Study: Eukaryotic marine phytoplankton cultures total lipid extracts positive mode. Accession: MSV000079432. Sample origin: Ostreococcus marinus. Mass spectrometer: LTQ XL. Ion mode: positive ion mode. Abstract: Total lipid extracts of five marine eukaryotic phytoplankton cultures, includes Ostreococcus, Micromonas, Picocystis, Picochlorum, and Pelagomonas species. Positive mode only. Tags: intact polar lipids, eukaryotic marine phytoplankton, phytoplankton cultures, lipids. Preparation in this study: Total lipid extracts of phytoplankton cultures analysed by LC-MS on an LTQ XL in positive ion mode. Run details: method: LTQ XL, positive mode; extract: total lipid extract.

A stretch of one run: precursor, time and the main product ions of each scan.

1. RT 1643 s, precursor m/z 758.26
strong (>30%): 265.0659 299.2099 300.1938 309.1147 342.9434 344.2864 547.1750 548.2612 670.3232 714.2540
medium (5-30%): 221.0011 266.0589 310.1551 343.6643 353.0723 397.3506 398.1275 415.1216 442.2806 459.3123 460.2335 494.2009 503.2915 504.3416 538.3194 582.4383 626.3246 652.2094

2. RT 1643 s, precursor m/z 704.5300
strong (>30%): 428.3219 446.3835 476.3253 494.3070
medium (5-30%): 236.0620 429.3547 447.3807 448.4044 456.3631 466.2976 467.3146 474.3085 475.3744 477.3010 495.2615
weak (<5%): 200.0851 285.1373 325.2872 353.2531 373.3701 449.3647 457.4010 686.2923

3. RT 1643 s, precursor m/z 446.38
strong (>30%): 236.0682 285.2928 428.3131
medium (5-30%): 144.0733 237.0239 429.4348
weak (<5%): 140.9013 158.9568 286.2126 325.2635 326.3113 369.1098

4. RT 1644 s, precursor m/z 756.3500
strong (>30%): 285.1289 476.3070 478.3389 494.4182 495.3807 496.3622 511.1847
medium (5-30%): 437.1917 450.3385 477.3456 479.3608 480.3649 497.4055 498.4490 512.9602 522.4284 754.5841
weak (<5%): 236.1436 375.3164 452.2799 468.3812 499.3911 505.4733 512.2505 523.4233 524.4243 546.1589 721.3889

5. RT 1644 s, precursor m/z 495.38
strong (>30%): 236.1829 476.3311 478.4263
medium (5-30%): 211.1108 237.1478 238.0854 477.3281
weak (<5%): 137.0455 140.9841 144.0849 145.1077 159.2082 161.0560 162.1336 183.0779 187.9276 193.1362 199.0956 200.1091 218.1052 243.1426 290.2529 332.3827 333.3607 335.3661 362.2640 375.2260 398.3117

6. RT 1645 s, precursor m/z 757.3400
strong (>30%): 299.1428 309.1689 343.1006 353.1632 547.3254 669.4130 713.4028
medium (5-30%): 221.0471 222.9758 255.1408 265.1698 267.1904 311.1634 386.8987 396.9598 415.1678 441.2470 449.3123 459.1612 485.2390 493.4708 503.4006 537.1018 581.3298 607.2910 625.3735 739.1108
weak (<5%): 327.1186

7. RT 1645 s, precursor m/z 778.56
strong (>30%): 476.3153 494.3661 502.3235 520.3660
medium (5-30%): 236.1214 448.2693 449.2912 450.3824 466.2743 467.2815 468.3059 477.3745 495.3638 503.3466 511.1261 512.2012 521.3772 522.4124 528.4039 529.3863 546.4124 547.3777 548.3538 760.3245
weak (<5%): 530.4140 549.3691 759.5711 761.2912

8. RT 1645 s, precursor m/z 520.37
strong (>30%): 236.1001 502.3914
medium (5-30%): 200.0346 237.0372 290.3177 344.1161 382.0886 384.4153 400.3492 503.4283
weak (<5%): 154.9632 168.9824 197.1324 200.9567 222.9850 251.2308 257.1626 293.1179 304.2894 330.2762 346.2362 370.2449 398.0769 399.2348 410.2750 436.4323 452.2564 464.7510

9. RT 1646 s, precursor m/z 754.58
strong (>30%): 476.3151 477.3357 494.3906 495.3759 496.3636
medium (5-30%): 449.3040 478.3574 497.4378 522.3373 523.3436
weak (<5%): 236.1186 237.1005 373.1865 374.2625 375.3537 448.2885 450.3535 466.3480 467.3814 468.3644 479.4442 504.4756 505.3359 520.3041 521.4786 524.3708 657.4991 752.6641

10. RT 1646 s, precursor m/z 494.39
strong (>30%): 236.0803 476.3888 477.3470
medium (5-30%): 144.0899 237.1470 290.2430
weak (<5%): 145.0676 159.0393 161.1614 162.1272 171.1170 185.0264 200.1942 218.1027 291.2350 332.2541 333.2372 358.3320 373.3233 374.2253 397.0230 398.3887 438.2605

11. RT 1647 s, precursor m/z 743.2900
strong (>30%): 265.0803 285.0225 309.1861 329.1022 353.1465 397.2203 547.1811 699.2977
medium (5-30%): 221.0558 223.1214 267.1341 311.2071 354.9810 416.8709 435.2259 441.1095 479.2155 485.2256 503.2997 504.9705 523.3448 567.3427 611.0800 637.0503 655.0220 655.6232 666.2092 725.0646

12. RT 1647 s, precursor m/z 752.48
strong (>30%): 476.2986 494.3668
medium (5-30%): 477.3187 495.3571 522.3651
weak (<5%): 236.2064 373.2238 448.3336 449.3105 466.2836 467.3058 502.3453 504.4713 520.3834 521.4288 523.4540 548.4235 644.3780 656.4478
